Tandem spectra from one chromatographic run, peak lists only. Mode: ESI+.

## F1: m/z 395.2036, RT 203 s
strong [> 15 %] | 332.1970 / 377.1824 / 393.2265 / 395.2028
weak [≤ 15 %] | 157.0962 / 163.0145 / 163.0765 / 170.1165 / 177.1288 / 239.0021 / 296.1033 / 315.1909 / 317.1762 / 320.0609 / 330.1736 / 346.1854 / 361.1489 / 375.2140

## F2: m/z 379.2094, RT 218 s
strong [> 15 %] | 377.1924 / 377.2277 / 379.2088
weak [≤ 15 %] | 203.0338 / 211.0550 / 238.1151 / 266.1053 / 267.0964 / 279.1261 / 280.1182 / 281.1529 / 281.1763 / 289.1746 / 299.1978 / 302.8789 / 361.1924 / 361.2368 / 362.2065

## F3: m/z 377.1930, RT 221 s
strong [> 15 %] | 377.1932
weak [≤ 15 %] | 107.0478 / 158.1192 / 172.1315 / 195.1233 / 197.1329 / 198.8132 / 207.0619 / 219.1461 / 227.0895 / 239.1250 / 240.9968 / 284.1308 / 329.1771 / 333.2000 / 356.9022 / 357.2106 / 375.2123

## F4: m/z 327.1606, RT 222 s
strong [> 15 %] | 297.1489 / 327.1606
weak [≤ 15 %] | 149.0582 / 154.0934 / 166.1319 / 233.1523 / 237.1686 / 249.1456 / 250.1518 / 251.1614 / 264.1671 / 265.1710 / 273.1869 / 298.1549 / 299.1436 / 325.1602 / 325.1988 / 325.2346

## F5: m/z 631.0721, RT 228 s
strong [> 15 %] | 327.1593 / 328.1646 / 466.1032 / 467.1100 / 468.1084 / 595.0924 / 597.0931 / 631.0696
weak [≤ 15 %] | 295.2039 / 297.1516 / 298.1499 / 352.8083 / 394.0552 / 446.1889 / 470.1074 / 479.0450 / 519.2009 / 596.0945

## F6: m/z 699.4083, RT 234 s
strong [> 15 %] | 361.1983 / 362.2022
weak [≤ 15 %] | 149.0192 / 158.9665 / 163.0297 / 273.1436 / 277.1195 / 322.1152 / 327.1521 / 357.2094 / 358.1092 / 358.6938 / 363.2070 / 366.2084 / 367.2001 / 529.3177 / 537.0063 / 658.6029

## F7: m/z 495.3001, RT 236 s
strong [> 15 %] | 235.0999 / 253.1109 / 267.1267 / 285.1372 / 495.2990
weak [≤ 15 %] | 236.1040 / 237.1116 / 241.1124 / 251.1617 / 254.1145 / 255.1227 / 268.1295 / 271.1221 / 286.1398 / 289.1260 / 303.1473 / 304.1518 / 463.2729

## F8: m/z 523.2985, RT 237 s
strong [> 15 %] | 251.1578 / 273.1435 / 274.1481 / 506.2692 / 523.2971
weak [≤ 15 %] | 149.1310 / 160.9727 / 216.0753 / 231.0206 / 275.1533 / 291.1122 / 293.0963 / 293.1490 / 293.2055 / 294.1005 / 302.1486 / 358.6946 / 370.1725

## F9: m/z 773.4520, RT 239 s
strong [> 15 %] | 273.1432 / 437.1918 / 773.4518
weak [≤ 15 %] | 160.8693 / 169.0539 / 191.0498 / 274.1450 / 275.1555 / 438.1967 / 440.2075 / 495.2913 / 519.3645 / 523.2977 / 524.3032 / 531.2993 / 543.2528 / 545.7961 / 546.2565

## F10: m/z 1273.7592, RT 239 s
strong [> 15 %] | 273.1444 / 523.2980 / 524.3004 / 773.4521 / 774.4561 / 775.4602 / 1273.7588
weak [≤ 15 %] | 251.1750 / 518.2855 / 525.3073 / 531.2337 / 763.3906 / 768.4349 / 775.3734 / 1024.6216 / 1027.5750 / 1257.0956 / 1269.7405

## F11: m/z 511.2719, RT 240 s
strong [> 15 %] | 153.0216 / 211.0613 / 251.0721 / 269.0835 / 283.0984 / 285.0988 / 287.0949 / 287.1611 / 301.1088 / 303.1122 / 479.2436 / 480.2506 / 511.2722
weak [≤ 15 %] | 250.0664 / 252.0783 / 270.0858 / 286.1021 / 481.2451

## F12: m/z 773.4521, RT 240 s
strong [> 15 %] | 273.1440 / 274.1464 / 437.1934 / 773.4516
weak [≤ 15 %] | 191.1517 / 267.0837 / 273.3291 / 275.1526 / 285.1336 / 303.1367 / 356.1549 / 359.2039 / 438.2001 / 439.1962 / 523.2995 / 524.3018 / 549.3013 / 551.2080

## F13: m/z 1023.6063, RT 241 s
strong [> 15 %] | 273.1439 / 274.1470 / 523.2985 / 524.2982 / 773.4465 / 774.4542 / 1023.6114
weak [≤ 15 %] | 273.0726 / 361.1983 / 472.2638 / 497.2439 / 517.2761 / 519.2856 / 525.3057 / 637.0793 / 664.9830 / 775.4703 / 1019.5833

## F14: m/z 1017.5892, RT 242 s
strong [> 15 %] | 273.1427 / 517.2794 / 518.2863 / 523.2953 / 767.4326 / 768.4401 / 773.4496 / 1017.5909
weak [≤ 15 %] | 274.1466 / 275.1518 / 445.4288 / 454.1706 / 761.4156 / 768.1581 / 769.4541 / 770.4325 / 771.4139 / 774.4400

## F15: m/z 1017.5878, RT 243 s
strong [> 15 %] | 273.1420 / 517.2756 / 518.2817 / 523.2957 / 767.4340 / 768.4374 / 773.4539 / 1017.5803
weak [≤ 15 %] | 398.1377 / 418.9341 / 498.2381 / 501.3215 / 519.2898 / 520.2862 / 525.3323 / 566.1387 / 635.3167 / 774.4559

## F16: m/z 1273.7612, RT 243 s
strong [> 15 %] | 273.1433 / 523.2989 / 524.3008 / 773.4511 / 774.4508 / 775.4554 / 1273.7662
weak [≤ 15 %] | 237.9816 / 274.1494 / 334.1455 / 525.2997 / 575.0815 / 767.4352 / 1017.5822 / 1018.5976 / 1019.5969 / 1023.6071 / 1268.7393

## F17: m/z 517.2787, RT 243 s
strong [> 15 %] | 171.0193 / 189.0240 / 213.0586 / 241.0893 / 251.1624 / 286.0984 / 287.0945 / 287.1621 / 289.1168 / 290.1199 / 291.1030 / 291.1886 / 293.0983 / 305.1050 / 483.2410 / 487.2563 / 514.2741 / 515.2688

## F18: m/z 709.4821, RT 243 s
strong [> 15 %] | 253.1371 / 271.1487 / 289.1577 / 417.2563 / 435.2686 / 453.2773 / 481.3087 / 482.3141
weak [≤ 15 %] | 161.1308 / 239.1207 / 251.1669 / 255.1428 / 303.1732 / 418.2574 / 436.2731 / 454.2855 / 467.2920 / 483.3104

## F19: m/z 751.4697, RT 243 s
strong [> 15 %] | 273.1438 / 523.2974 / 524.3013
weak [≤ 15 %] | 274.1467 / 519.2773 / 525.3022

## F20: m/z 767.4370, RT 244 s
strong [> 15 %] | 273.1438 / 274.1455 / 289.1167 / 309.1400 / 517.2814 / 518.2857 / 539.2578 / 540.2720 / 767.4332
weak [≤ 15 %] | 235.1073 / 275.0583 / 286.1441 / 313.0801 / 330.1555 / 333.0650 / 359.1809 / 408.2486 / 523.2891

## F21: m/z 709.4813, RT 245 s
strong [> 15 %] | 253.1375 / 289.1575 / 418.2623 / 435.2658 / 481.3107
weak [≤ 15 %] | 240.1286 / 257.1293 / 271.1485 / 273.1460 / 275.1449 / 303.1698 / 359.2185 / 417.2584 / 449.2813 / 453.2853 / 467.2930 / 468.2320 / 482.3079

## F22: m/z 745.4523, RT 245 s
strong [> 15 %] | 517.2796 / 518.2834 / 523.2966
weak [≤ 15 %] | 203.0394 / 243.1118 / 251.1628 / 267.1256 / 273.1432 / 513.2726 / 514.2701 / 515.2632 / 516.2579 / 519.2857 / 521.2725 / 522.2682 / 524.2981 / 535.2875 / 743.4049

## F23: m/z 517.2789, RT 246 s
strong [> 15 %] | 251.1606 / 252.1644 / 287.0926 / 287.1622 / 289.1155 / 290.1220 / 291.1022 / 291.1930 / 292.0986 / 304.1109 / 305.1092 / 483.2390 / 487.2407 / 514.2714 / 515.2650 / 517.2794
weak [≤ 15 %] | 241.0890 / 481.1586

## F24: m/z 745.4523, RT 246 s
strong [> 15 %] | 273.1452 / 517.2812 / 518.2835
weak [≤ 15 %] | 147.1181 / 249.1444 / 252.1695 / 281.1163 / 286.1071 / 289.0976 / 307.1110 / 361.2056 / 409.1565 / 410.2819 / 515.2721 / 516.3329 / 519.2870 / 522.4350 / 523.2949

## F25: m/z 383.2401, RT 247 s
strong [> 15 %] | 156.0378 / 240.1314 / 273.1458 / 381.2333 / 383.2371
weak [≤ 15 %] | 109.0591 / 169.0476 / 183.0582 / 197.0800 / 223.1003 / 255.1206 / 268.1710 / 269.1725 / 271.1222 / 281.1373 / 346.1483 / 349.1952 / 380.2345

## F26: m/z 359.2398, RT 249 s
strong [> 15 %] | 359.2397
weak [≤ 15 %] | 105.0008 / 131.0895 / 169.0382 / 189.0494 / 190.0551 / 200.0894 / 210.1077 / 251.1628 / 277.0995 / 279.0955 / 283.1031 / 284.1025 / 315.1659 / 324.2403 / 326.2253 / 329.0930 / 357.2024

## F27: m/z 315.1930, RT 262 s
strong [> 15 %] | 297.1830 / 315.1929
weak [≤ 15 %] | 133.1004 / 161.0638 / 176.1133 / 203.1134 / 208.1106 / 211.0958 / 237.1076 / 242.0427 / 245.1213 / 253.1085 / 267.1257 / 275.1993 / 285.1375 / 303.1497 / 313.1739 / 313.2028

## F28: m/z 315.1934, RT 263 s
strong [> 15 %] | 297.1815 / 315.1927
weak [≤ 15 %] | 135.0847 / 145.0661 / 147.1205 / 149.0970 / 175.1662 / 180.0680 / 209.1300 / 235.1492 / 252.1032 / 267.1290 / 283.1624 / 285.1369 / 298.1847 / 303.1474 / 312.2719 / 313.2716

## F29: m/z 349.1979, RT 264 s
strong [> 15 %] | 251.1629 / 273.1433 / 349.1988
weak [≤ 15 %] | 129.0718 / 142.0851 / 145.1021 / 146.1012 / 155.1029 / 167.0955 / 205.1265 / 207.1010 / 209.1080 / 219.8836 / 229.1022 / 275.1980 / 307.1406 / 317.0239 / 347.2180

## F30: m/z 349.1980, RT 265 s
strong [> 15 %] | 229.0946 / 251.1627 / 273.1443 / 349.1972
weak [≤ 15 %] | 95.0919 / 101.0156 / 114.0982 / 171.1070 / 192.0607 / 193.1202 / 205.0808 / 252.1644 / 275.2077 / 285.1283 / 313.1939 / 337.1355 / 347.1700 / 347.2153

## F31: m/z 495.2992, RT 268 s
strong [> 15 %] | 235.1011 / 251.1657 / 253.1112 / 267.1239 / 271.1180 / 285.1363 / 303.1462 / 495.2963
weak [≤ 15 %] | 128.9880 / 223.1013 / 262.1302 / 271.1584 / 272.1214 / 319.1466 / 339.0464 / 467.2984 / 481.3087 / 493.2397

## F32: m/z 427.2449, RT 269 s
strong [> 15 %] | 349.1974 / 350.1950 / 425.2080 / 427.2455
weak [≤ 15 %] | 78.9437 / 181.0146 / 183.1147 / 209.0906 / 251.1633 / 281.1316 / 282.1348 / 332.0532 / 333.1821 / 346.1372 / 349.1046 / 359.2426 / 379.1486 / 403.1454

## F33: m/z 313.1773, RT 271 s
strong [> 15 %] | 313.1783
weak [≤ 15 %] | 126.0974 / 129.0694 / 189.0904 / 223.0558 / 228.1197 / 240.2037 / 241.1145 / 243.8788 / 253.1120 / 264.1674 / 267.1270 / 268.1255 / 285.1374 / 295.1699 / 297.1775 / 311.1583 / 311.2525

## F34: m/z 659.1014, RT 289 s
strong [> 15 %] | 424.0938 / 623.1256 / 659.1015
weak [≤ 15 %] | 105.0743 / 222.0209 / 251.1528 / 379.3153 / 380.1107 / 425.1000 / 426.0949 / 427.0968 / 431.2363 / 553.0865 / 580.1230 / 624.1227 / 625.1244 / 626.1293 / 657.3610

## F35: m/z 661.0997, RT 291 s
strong [> 15 %] | 424.0975 / 426.0948 / 623.1255 / 659.1016 / 661.1031
weak [≤ 15 %] | 160.0776 / 168.8806 / 222.0199 / 353.1942 / 372.1436 / 380.1112 / 425.0954 / 427.0967 / 499.4163 / 508.4728 / 624.1270 / 626.1277 / 658.0210

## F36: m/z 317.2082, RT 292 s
strong [> 15 %] | 315.1942 / 317.2078
weak [≤ 15 %] | 108.0742 / 109.1049 / 125.1004 / 135.0500 / 143.0714 / 216.0637 / 219.1376 / 240.0835 / 249.0724 / 254.1140 / 263.1592 / 267.1237 / 275.1947 / 299.1970 / 301.2118 / 315.2233

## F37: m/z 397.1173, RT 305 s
strong [> 15 %] | 315.1938 / 316.1946
weak [≤ 15 %] | 119.0925 / 190.0606 / 244.9245 / 276.2057 / 297.1811 / 317.2027 / 320.2512 / 359.2171 / 360.2218 / 361.2272 / 366.8713 / 395.1142 / 395.1903 / 395.2263 / 395.2783 / 397.1174

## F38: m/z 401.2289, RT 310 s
strong [> 15 %] | 401.2291
weak [≤ 15 %] | 117.0683 / 127.1030 / 135.0849 / 147.0796 / 150.0684 / 171.1202 / 174.1405 / 241.1116 / 272.1295 / 273.0562 / 290.1920 / 323.1129 / 324.1405 / 342.9936 / 365.2876 / 373.2350 / 377.2755

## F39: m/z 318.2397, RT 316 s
strong [> 15 %] | 316.1953 / 318.2396
weak [≤ 15 %] | 105.0731 / 133.1029 / 139.1116 / 149.0582 / 149.0946 / 156.1112 / 169.1186 / 177.1279 / 219.1111 / 221.0361 / 222.1501 / 224.9683 / 250.0187 / 273.1829 / 299.1982 / 316.2273

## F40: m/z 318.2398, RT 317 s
strong [> 15 %] | 318.2402
weak [≤ 15 %] | 121.1014 / 135.1171 / 147.0771 / 155.1057 / 157.1037 / 160.1263 / 161.0840 / 177.1316 / 182.7783 / 186.9048 / 201.1270 / 245.1210 / 299.1971 / 303.0940 / 310.1468 / 313.6945 / 316.1963

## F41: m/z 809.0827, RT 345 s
strong [> 15 %] | 539.2130 / 667.1279 / 727.1565 / 807.0865 / 809.0847
weak [≤ 15 %] | 176.1212 / 210.1368 / 211.1160 / 239.1449 / 257.1586 / 260.1555 / 278.1596 / 313.1754 / 441.1087 / 479.3404 / 717.7298 / 728.1607 / 807.1952

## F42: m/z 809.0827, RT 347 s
strong [> 15 %] | 727.1577 / 728.1655 / 807.0782 / 809.0844
weak [≤ 15 %] | 222.1354 / 253.1612 / 254.1619 / 267.1677 / 273.1484 / 281.1523 / 284.9370 / 295.1652 / 355.1943 / 539.2200 / 599.2559 / 607.1086 / 667.1299 / 729.1616

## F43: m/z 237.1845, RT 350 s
strong [> 15 %] | 237.1857
weak [≤ 15 %] | 96.0551 / 117.0768 / 122.0560 / 124.0522 / 125.0647 / 138.0455 / 151.0745 / 162.1340 / 173.1150 / 184.0883 / 188.0248 / 203.1105 / 215.1139 / 217.2023 / 221.0509 / 228.0746 / 235.1274

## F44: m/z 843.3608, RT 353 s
strong [> 15 %] | 843.3602
weak [≤ 15 %] | 273.1425 / 299.1089 / 365.2340 / 367.1344 / 385.1458 / 453.1844 / 471.1843 / 481.2043 / 482.2040 / 539.2132 / 557.2360 / 558.2250 / 567.2407 / 596.5999 / 653.2811 / 727.1389 / 807.0885

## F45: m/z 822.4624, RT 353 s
strong [> 15 %] | 259.1206 / 431.1860 / 822.4632
weak [≤ 15 %] | 51.9336 / 147.0746 / 156.0820 / 173.0783 / 173.1333 / 273.1525 / 274.1555 / 327.1464 / 408.2125 / 443.0500 / 527.0216 / 537.2969 / 600.7944 / 618.1520 / 781.1199

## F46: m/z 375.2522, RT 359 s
strong [> 15 %] | 293.2093 / 343.2274 / 344.2289
weak [≤ 15 %] | 105.0751 / 107.0853 / 111.0804 / 153.0546 / 167.0695 / 178.9027 / 181.0850 / 203.1416 / 275.0658 / 277.2117 / 294.2107 / 301.1829 / 345.2319 / 373.2281 / 375.2532

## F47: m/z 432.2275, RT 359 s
strong [> 15 %] | 188.0535 / 432.2264
weak [≤ 15 %] | 95.0841 / 150.0536 / 218.2192 / 226.9457 / 226.9817 / 269.1170 / 293.1489 / 295.0945 / 298.6713 / 307.1264 / 309.1697 / 319.0682 / 322.1223 / 332.3216 / 411.3792 / 430.1623

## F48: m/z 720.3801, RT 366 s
strong [> 15 %] | 401.2137 / 660.3584 / 661.3666 / 720.3837
weak [≤ 15 %] | 146.9781 / 242.1169 / 274.1445 / 300.1558 / 385.2458 / 392.3018 / 400.2049 / 400.2435 / 421.2378 / 422.2350 / 460.2283 / 586.2131 / 596.3181 / 683.2288

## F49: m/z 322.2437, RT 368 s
strong [> 15 %] | 320.2571
weak [≤ 15 %] | 108.9717 / 133.1004 / 146.1036 / 149.0995 / 150.0854 / 153.9849 / 197.0914 / 251.1688 / 263.0592 / 266.9504 / 279.0946 / 281.0765 / 284.2152 / 299.1534 / 301.1292 / 303.2223

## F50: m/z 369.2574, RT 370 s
strong [> 15 %] | 319.2965 / 337.3119 / 354.3364 / 355.3217
weak [≤ 15 %] | 97.0643 / 135.1148 / 151.1107 / 153.1620 / 161.1384 / 175.1498 / 181.1591 / 207.1785 / 221.1898 / 226.2158 / 228.1960 / 301.2921 / 309.3189 / 336.3263

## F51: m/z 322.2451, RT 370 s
strong [> 15 %] | 320.2567
weak [≤ 15 %] | 91.9778 / 121.0620 / 136.1115 / 153.1291 / 165.0871 / 176.0419 / 193.1630 / 206.1370 / 224.1631 / 231.1479 / 243.0873 / 252.9794 / 283.0989 / 287.2059 / 288.2390 / 302.2249 / 322.2441

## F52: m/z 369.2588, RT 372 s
strong [> 15 %] | 301.2841 / 309.3120 / 319.3000 / 336.3235 / 337.3134 / 354.3365 / 355.3174 / 369.2564
weak [≤ 15 %] | 123.1182 / 139.1586 / 149.1360 / 161.1330 / 263.2353 / 277.2456 / 327.1970 / 335.2943 / 337.0919 / 352.3129

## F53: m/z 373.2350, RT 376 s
strong [> 15 %] | 293.2094 / 373.2350
weak [≤ 15 %] | 93.0592 / 160.1233 / 187.1471 / 195.1848 / 226.2179 / 233.2709 / 251.2161 / 271.1225 / 295.1608 / 336.3288 / 343.2265 / 344.2296 / 354.3440 / 371.1599 / 371.2165 / 371.2740

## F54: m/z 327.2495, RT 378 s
strong [> 15 %] | 327.2505
weak [≤ 15 %] | 51.0012 / 101.0056 / 117.0557 / 161.1344 / 171.0784 / 211.1332 / 224.1987 / 229.9933 / 247.9459 / 251.1615 / 252.1632 / 297.1823 / 298.1812 / 309.2172 / 310.1967 / 325.2271 / 325.2740

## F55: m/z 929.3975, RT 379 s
strong [> 15 %] | 367.1354 / 453.1673 / 481.2050 / 567.2395 / 929.3990
weak [≤ 15 %] | 281.0986 / 385.1402 / 471.1819 / 539.2042 / 557.2232 / 559.2128 / 571.1602 / 618.3350 / 643.2593 / 653.2661 / 654.2700 / 729.2864 / 739.3242

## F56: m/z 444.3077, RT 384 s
strong [> 15 %] | 444.3053
weak [≤ 15 %] | 121.1035 / 127.1119 / 134.0711 / 151.0769 / 154.0490 / 223.2044 / 249.1131 / 251.1592 / 363.2588 / 368.2413 / 383.1548 / 402.2268 / 419.1461 / 441.2694 / 441.3131 / 441.4177 / 442.7777

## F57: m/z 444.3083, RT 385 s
strong [> 15 %] | 444.3077
weak [≤ 15 %] | 155.0883 / 165.0716 / 169.0383 / 197.1694 / 247.1379 / 251.1622 / 285.0980 / 319.2958 / 343.1259 / 353.8671 / 361.2359 / 373.2307 / 394.2079 / 405.7471 / 420.2796 / 441.2632 / 442.1926

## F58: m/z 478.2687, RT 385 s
strong [> 15 %] | 478.2675
weak [≤ 15 %] | 107.0502 / 147.0480 / 153.1317 / 179.0651 / 183.0770 / 186.0540 / 195.1179 / 205.0751 / 223.0111 / 284.9267 / 299.1909 / 342.1349 / 378.1339 / 395.2558 / 417.2737 / 460.2517 / 476.2249

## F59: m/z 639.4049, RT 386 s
strong [> 15 %] | 639.4067
weak [≤ 15 %] | 137.1233 / 171.1018 / 187.1387 / 212.1060 / 216.1396 / 243.1554 / 286.3024 / 366.2198 / 377.2829 / 409.0774 / 420.2102 / 437.1501 / 441.2294 / 506.8447 / 522.2712 / 605.3235 / 637.2847

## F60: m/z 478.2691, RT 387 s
strong [> 15 %] | 478.2707
weak [≤ 15 %] | 91.0579 / 169.0979 / 249.1498 / 251.1585 / 259.1950 / 273.1399 / 276.2455 / 323.1806 / 339.1742 / 345.0125 / 385.1677 / 387.1858 / 395.2735 / 399.1591 / 402.1749 / 403.2373 / 475.2943

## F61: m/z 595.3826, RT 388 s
strong [> 15 %] | 595.3819
weak [≤ 15 %] | 156.0789 / 157.9994 / 201.0734 / 214.1080 / 223.1153 / 263.1818 / 309.1986 / 313.1765 / 335.2162 / 367.1957 / 423.0999 / 482.3210 / 491.0410 / 509.2614 / 525.3007 / 538.0771 / 561.3474

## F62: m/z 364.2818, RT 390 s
strong [> 15 %] | 151.1013 / 165.1113 / 195.1197 / 220.1704 / 221.1744 / 250.1738 / 262.1811 / 346.2699 / 347.2752 / 361.2405 / 362.2383 / 364.2823
weak [≤ 15 %] | 133.0888 / 177.1129 / 236.1614 / 263.1268 / 335.1468 / 362.3073

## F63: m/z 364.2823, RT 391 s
strong [> 15 %] | 178.1217 / 195.1205 / 221.1750 / 236.1580 / 250.1758 / 262.1779 / 364.2814
weak [≤ 15 %] | 137.0744 / 196.1245 / 208.1276 / 220.1658 / 222.1849 / 232.2262 / 237.1867 / 238.1756 / 286.3132 / 346.2730 / 362.1962

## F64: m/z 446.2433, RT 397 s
strong [> 15 %] | 446.2425
weak [≤ 15 %] | 107.0503 / 147.1133 / 151.1113 / 202.0765 / 232.1991 / 235.0587 / 235.1319 / 274.1096 / 281.0631 / 287.1317 / 311.9240 / 323.1593 / 359.2001 / 416.2786 / 429.2921 / 443.3813 / 444.3961

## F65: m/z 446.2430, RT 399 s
strong [> 15 %] | 446.2430
weak [≤ 15 %] | 133.0889 / 217.1357 / 228.1287 / 273.1416 / 277.0865 / 293.2343 / 307.1721 / 320.2213 / 328.1985 / 343.1556 / 360.2306 / 365.2000 / 387.2604 / 406.3128 / 427.3683 / 429.3745 / 443.3453

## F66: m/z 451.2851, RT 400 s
strong [> 15 %] | 107.9667 / 108.0637 / 148.0829 / 182.1142 / 201.1692 / 224.1390 / 285.2863 / 327.1679 / 335.1796 / 364.2799 / 375.2522 / 378.1880 / 448.2408 / 448.3000 / 448.7784 / 449.2361 / 449.3232 / 451.2809

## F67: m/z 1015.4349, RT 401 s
strong [> 15 %] | 281.1028 / 481.2105 / 567.2438 / 653.2753 / 825.3430 / 826.3593 / 1015.4314
weak [≤ 15 %] | 273.1414 / 367.1367 / 395.1639 / 453.1749 / 471.1959 / 472.1939 / 557.2174 / 643.2614 / 654.2872 / 729.2942 / 912.3937

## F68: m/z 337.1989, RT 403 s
strong [> 15 %] | 251.1622 / 293.1729 / 337.1988
weak [≤ 15 %] | 107.1079 / 151.0939 / 155.1477 / 171.1199 / 174.9080 / 177.1241 / 207.0997 / 233.1507 / 234.1550 / 235.1316 / 252.1671 / 258.2792 / 277.1765 / 294.1753 / 335.1186

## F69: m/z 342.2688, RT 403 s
strong [> 15 %] | 138.0594 / 160.9979 / 181.1029 / 189.1589 / 200.9433 / 207.1037 / 222.0936 / 226.1368 / 250.0342 / 267.1582 / 269.2116 / 273.1398 / 275.1746 / 301.1431 / 311.0279 / 322.2686 / 340.0579 / 342.2704

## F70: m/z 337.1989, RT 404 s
strong [> 15 %] | 251.1616 / 293.1726 / 337.1994
weak [≤ 15 %] | 179.1464 / 207.1005 / 233.1519 / 234.1550 / 235.1308 / 242.9196 / 252.1649 / 253.1679 / 258.2730 / 277.1779 / 289.3311 / 293.1250 / 294.1743 / 335.1235 / 335.1943

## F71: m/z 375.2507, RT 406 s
strong [> 15 %] | 133.0861 / 375.2499
weak [≤ 15 %] | 91.9737 / 113.1329 / 127.1410 / 129.0682 / 137.0977 / 157.0975 / 178.0943 / 183.2153 / 190.1649 / 195.1226 / 196.1228 / 274.0039 / 279.1903 / 288.9285 / 303.2255 / 373.2362

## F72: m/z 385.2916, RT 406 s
strong [> 15 %] | 383.2781 / 385.2921
weak [≤ 15 %] | 96.0826 / 108.9033 / 137.1350 / 188.1530 / 197.0770 / 212.1814 / 217.1122 / 269.1464 / 279.1875 / 285.1317 / 318.0949 / 324.1867 / 341.8441 / 356.2148 / 364.1052 / 365.2796

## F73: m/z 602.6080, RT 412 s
strong [> 15 %] | 270.3180 / 271.3208
weak [≤ 15 %] | 89.9955 / 135.0823 / 191.1405 / 226.9497 / 273.1941 / 274.1456 / 312.2437 / 355.2807 / 357.2899 / 372.1818 / 390.1364 / 401.2733 / 411.1128 / 461.2685 / 549.0789 / 582.2584

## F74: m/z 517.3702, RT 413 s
strong [> 15 %] | 515.3165 / 517.3692
weak [≤ 15 %] | 153.0009 / 189.0878 / 191.1873 / 192.0745 / 266.9241 / 291.1486 / 295.2006 / 363.1791 / 403.2493 / 433.2970 / 440.2517 / 460.0895 / 470.1766 / 473.1072 / 486.7148 / 508.3245

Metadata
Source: Cyanobacteria
MS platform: maXis
Preparation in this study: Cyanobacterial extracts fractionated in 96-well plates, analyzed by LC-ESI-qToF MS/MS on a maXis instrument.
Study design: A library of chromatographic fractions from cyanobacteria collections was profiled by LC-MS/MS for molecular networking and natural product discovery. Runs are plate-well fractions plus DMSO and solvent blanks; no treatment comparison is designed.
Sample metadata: method: LC-ESI-qToF MS/MS, maXis
Dataset: Cyanobacteria
